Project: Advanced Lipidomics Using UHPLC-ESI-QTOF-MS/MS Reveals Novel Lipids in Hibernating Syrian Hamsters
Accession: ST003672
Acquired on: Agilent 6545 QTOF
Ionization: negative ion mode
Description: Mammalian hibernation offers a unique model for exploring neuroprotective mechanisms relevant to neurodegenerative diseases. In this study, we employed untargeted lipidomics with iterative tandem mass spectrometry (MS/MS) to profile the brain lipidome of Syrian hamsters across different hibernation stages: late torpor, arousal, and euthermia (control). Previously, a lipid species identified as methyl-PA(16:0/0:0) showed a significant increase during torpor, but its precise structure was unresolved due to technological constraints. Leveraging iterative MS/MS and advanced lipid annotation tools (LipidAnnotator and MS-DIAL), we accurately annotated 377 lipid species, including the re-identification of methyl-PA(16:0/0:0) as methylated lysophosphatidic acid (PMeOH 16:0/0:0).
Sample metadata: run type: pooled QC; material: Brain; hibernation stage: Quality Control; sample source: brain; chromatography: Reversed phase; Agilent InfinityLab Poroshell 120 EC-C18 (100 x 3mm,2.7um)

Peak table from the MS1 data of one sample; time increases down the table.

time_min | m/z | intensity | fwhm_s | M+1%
8.92 | 682.291 | 1.0e3 | 7 | -
8.92 | 831.511 | 9.9e2 | 6 | 65
8.92 | 764.295 | 7.8e2 | 8 | -
8.93 | 669.458 | 1.4e3 | 10 | -
8.93 | 814.695 | 1.3e3 | 8 | 55
8.93 | 807.496 | 1.2e3 | 8 | 56
8.93 | 1051.526 | 9.9e2 | 7 | -
8.93 | 1132.525 | 8.2e2 | 6 | -
8.94 | 540.267 | 1.2e3 | 8 | -
8.94 | 821.778 | 1.0e3 | 7 | -
8.94 | 828.711 | 1.0e3 | 9 | 71
8.94 | 564.496 | 8.2e2 | 6 | -
8.95 | 780.515 | 1.5e3 | 8 | 46
8.95 | 624.523 | 1.2e3 | 11 | -
8.95 | 582.507 | 1.1e3 | 8 | 54
8.95 | 752.522 | 4.4e3 | 9 | -
8.95 | 171.065 | 1.8e3 | 48 | -
8.95 | 121.029 | 1.3e3 | 37 | -
8.96 | 1453.109 | 8.3e2 | 6 | 115
8.97 | 826.594 | 1.2e3 | 9 | -
8.97 | 700.516 | 9.8e2 | 11 | 53
8.97 | 1199.626 | 9.4e2 | 6 | -
8.99 | 1035.620 | 4.5e3 | 6 | 54
8.99 | 897.609 | 1.9e3 | 7 | 43
8.99 | 1117.622 | 1.8e3 | 7 | 65
8.99 | 715.574 | 1.1e3 | 9 | -
8.99 | 172.957 | 8.9e2 | 22 | -
8.99 | 1057.601 | 8.6e2 | 6 | 58
8.99 | 929.572 | 7.7e2 | 6 | -
9.00 | 765.567 | 2.0e3 | 8 | -
9.00 | 975.599 | 1.3e3 | 7 | 55
9.00 | 154.946 | 1.1e3 | 20 | -
9.00 | 916.528 | 7.6e2 | 16 | -
9.00 | 815.606 | 4.7e3 | 7 | 48
9.00 | 766.539 | 2.8e3 | 11 | 54
9.00 | 747.526 | 2.3e3 | 11 | -
9.00 | 811.593 | 1.7e3 | 7 | -
9.00 | 726.506 | 1.3e3 | 9 | 46
9.00 | 644.501 | 9.8e2 | 8 | 44
9.01 | 893.596 | 2.6e3 | 6 | 57
9.01 | 890.599 | 1.8e3 | 8 | 49
9.01 | 1520.207 | 1.0e3 | 5 | 89
9.01 | 979.612 | 9.2e2 | 7 | -
9.01 | 836.577 | 8.5e2 | 4 | 75
9.01 | 853.568 | 8.5e2 | 7 | -
9.01 | 495.441 | 8.4e2 | 36 | -
9.01 | 872.539 | 7.9e2 | 10 | 63
9.02 | 814.606 | 1.3e3 | 8 | -
9.02 | 842.590 | 1.2e3 | 11 | -
9.02 | 942.543 | 9.6e2 | 10 | 65
9.02 | 847.568 | 9.2e2 | 7 | -
9.02 | 848.581 | 8.8e2 | 8 | -
9.02 | 640.556 | 8.3e2 | 8 | -
9.03 | 774.542 | 5.1e3 | 10 | -
9.03 | 791.542 | 2.8e3 | 10 | -
9.03 | 861.544 | 1.2e3 | 14 | -
9.04 | 839.562 | 4.9e3 | 14 | 34
9.05 | 1523.172 | 2.2e3 | 7 | 100
9.05 | 639.566 | 1.2e3 | 17 | -
9.06 | 860.541 | 2.1e3 | 17 | -
9.06 | 1605.175 | 1.1e3 | 7 | 96
9.08 | 1038.584 | 4.3e3 | 14 | -
9.08 | 901.577 | 9.9e2 | 10 | -
9.09 | 729.468 | 2.2e3 | 12 | 47
9.09 | 1040.590 | 9.0e2 | 14 | -
9.09 | 772.563 | 8.2e2 | 8 | 59
9.09 | 1690.140 | 7.9e2 | 10 | -
9.10 | 1526.136 | 3.4e3 | 8 | 90
9.10 | 768.532 | 2.4e3 | 11 | -
9.10 | 796.584 | 1.3e3 | 4 | -
9.10 | 850.534 | 1.3e3 | 11 | 49
9.10 | 978.563 | 8.2e2 | 15 | -
9.10 | 1608.140 | 1.7e3 | 8 | 82
9.10 | 1120.586 | 1.4e3 | 14 | -
9.10 | 718.538 | 1.1e3 | 11 | 46
9.10 | 770.529 | 9.0e2 | 12 | -
9.11 | 811.470 | 8.1e2 | 14 | -
9.12 | 900.575 | 1.9e3 | 10 | -
9.13 | 795.581 | 5.3e3 | 12 | -
9.13 | 817.573 | 1.5e3 | 11 | -
9.14 | 1039.587 | 2.4e3 | 13 | -
9.14 | 958.587 | 2.0e3 | 12 | -
9.14 | 1484.094 | 1.2e3 | 9 | 37
9.14 | 890.555 | 1.0e3 | 11 | -
9.14 | 769.535 | 9.4e2 | 13 | -
9.14 | 897.563 | 8.1e2 | 14 | -
9.15 | 832.534 | 3.0e3 | 12 | 35
9.15 | 1482.088 | 2.5e3 | 8 | -
9.15 | 833.452 | 1.8e3 | 13 | 40
9.15 | 1564.091 | 1.2e3 | 9 | 76
9.16 | 868.607 | 4.7e3 | 15 | -
9.16 | 896.559 | 1.5e3 | 14 | -
9.16 | 857.531 | 1.2e3 | 12 | -
9.16 | 846.507 | 8.1e2 | 11 | -
9.17 | 1483.091 | 2.3e3 | 9 | -
9.17 | 831.592 | 1.0e3 | 11 | -
9.17 | 833.509 | 1.0e3 | 6 | -
9.18 | 994.536 | 1.9e3 | 9 | 55
9.18 | 566.282 | 9.4e2 | 9 | -
9.18 | 1121.590 | 8.5e2 | 15 | -
